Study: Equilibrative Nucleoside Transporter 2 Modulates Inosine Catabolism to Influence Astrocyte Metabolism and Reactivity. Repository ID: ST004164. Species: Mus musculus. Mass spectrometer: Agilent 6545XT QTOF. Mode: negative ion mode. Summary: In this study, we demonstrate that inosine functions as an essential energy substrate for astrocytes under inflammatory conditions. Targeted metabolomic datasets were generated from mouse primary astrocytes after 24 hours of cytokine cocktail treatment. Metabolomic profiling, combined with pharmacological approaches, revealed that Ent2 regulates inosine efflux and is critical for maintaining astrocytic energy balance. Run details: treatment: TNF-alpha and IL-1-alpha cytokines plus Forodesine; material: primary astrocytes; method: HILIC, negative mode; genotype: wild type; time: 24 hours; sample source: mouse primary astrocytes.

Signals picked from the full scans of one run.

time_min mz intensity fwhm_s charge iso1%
0.13 98.9 1.4e4 5 - -
0.13 100.9 4.2e3 4 - -
0.13 83.0 9.0e2 4 - -
0.27 66.0 4.7e2 44 - -
0.31 234.0 3.9e2 39 - -
0.54 194.9 4.1e2 13 - -
0.75 117.0 3.5e2 7 - -
0.81 695.3 5.1e2 2 - -
0.81 239.1 7.3e2 4 - -
0.82 220.9 8.0e3 1 - -
0.82 222.9 4.3e3 2 - -
0.82 374.2 2.0e3 2 - -
0.82 165.0 1.1e3 2 - -
0.82 434.3 9.5e2 2 - -
0.82 91.0 8.8e2 2 - -
0.83 389.3 9.3e3 2 1 16
0.83 59.0 7.4e3 2 - -
0.83 293.2 1.0e3 3 - -
0.84 265.1 1.9e3 3 - -
0.85 473.2 7.1e2 2 - -
0.87 219.9 5.0e2 5 - -
0.89 215.9 5.4e3 4 - -
0.89 217.9 3.9e3 4 - -
0.89 198.9 2.7e3 5 - -
0.89 451.9 1.8e3 3 - -
0.89 200.9 1.5e3 4 - -
0.89 449.9 1.3e3 3 - -
0.89 453.9 8.5e2 3 - -
0.89 568.9 4.6e2 3 - -
0.91 283.3 1.6e3 2 - -
0.91 255.2 6.6e3 2 - -
0.91 199.2 1.5e3 1 - -
0.91 320.8 1.0e3 3 - -
0.92 322.8 1.0e3 3 - -
0.93 336.8 8.6e2 12 - -
0.93 338.8 6.6e2 13 - -
0.96 217.0 7.7e2 5 - -
0.96 173.0 6.7e2 4 - -
0.96 201.0 4.9e2 6 - -
1.11 69.0 1.1e4 11 - -
1.22 215.9 2.4e3 5 - -
1.22 217.9 1.6e3 5 - -
1.22 198.9 1.3e3 4 - -
1.22 200.9 7.2e2 3 - -
1.22 102.0 6.1e2 8 - -
1.23 220.9 1.9e4 5 - -
1.23 103.0 3.2e3 5 - -
1.23 238.9 2.1e3 4 - -
1.23 224.9 1.3e3 5 - -
1.24 85.0 5.0e4 5 - -
1.24 222.9 1.0e4 5 - -
1.24 236.9 3.0e3 5 - -
1.25 98.9 3.2e6 5 1 0
1.25 100.9 9.6e5 5 - -
1.25 83.0 2.0e5 5 - -
1.25 67.0 9.3e3 5 - -
1.25 354.0 5.3e2 3 - -
1.25 201.0 4.9e2 4 - -
1.25 114.0 7.8e3 4 - -
1.25 69.0 3.4e3 5 - -
1.25 111.0 8.7e2 3 - -
1.25 173.0 3.9e2 3 - -
1.26 255.2 3.5e3 3 1 22
1.26 77.0 3.3e3 5 - -
1.26 249.0 2.4e3 16 - -
1.26 59.0 1.4e3 5 - -
1.26 183.9 1.0e3 4 - -
1.26 113.0 8.7e2 5 - -
1.26 283.3 8.7e2 4 - -
1.26 116.9 5.7e2 2 - -
1.26 340.0 4.9e2 2 - -
1.26 80.0 3.9e2 2 - -
1.27 62.0 7.6e3 3 - -
1.27 141.0 1.4e3 4 - -
1.27 227.1 4.9e2 4 - -
1.28 199.2 5.4e3 2 - -
1.28 229.0 5.3e3 2 - -
1.28 344.0 3.2e3 2 - -
1.28 146.0 1.9e3 2 - -
1.29 500.3 1.4e3 2 - -
1.29 75.0 1.0e3 2 - -
1.30 134.0 8.5e2 2 - -
1.43 171.1 4.1e2 4 - -
1.44 229.0 4.9e2 5 - -
1.45 78.9 1.0e3 7 - -
1.45 80.9 1.0e3 6 - -
1.45 119.0 7.9e2 42 - -
1.46 239.0 4.6e3 3 - -
1.50 344.0 7.5e2 8 - -
1.50 71.0 3.8e2 3 - -
1.51 80.0 5.4e2 7 - -
1.52 239.0 8.1e3 6 1 7
1.53 130.0 1.8e3 9 - -
1.53 124.0 1.7e3 7 - -
1.68 141.0 1.3e3 18 - -
1.69 134.0 1.5e3 9 - -
1.83 77.0 5.5e2 32 - -
1.84 121.0 1.1e3 27 - -
1.85 181.0 4.9e2 3 - -
1.86 129.1 4.2e2 8 - -
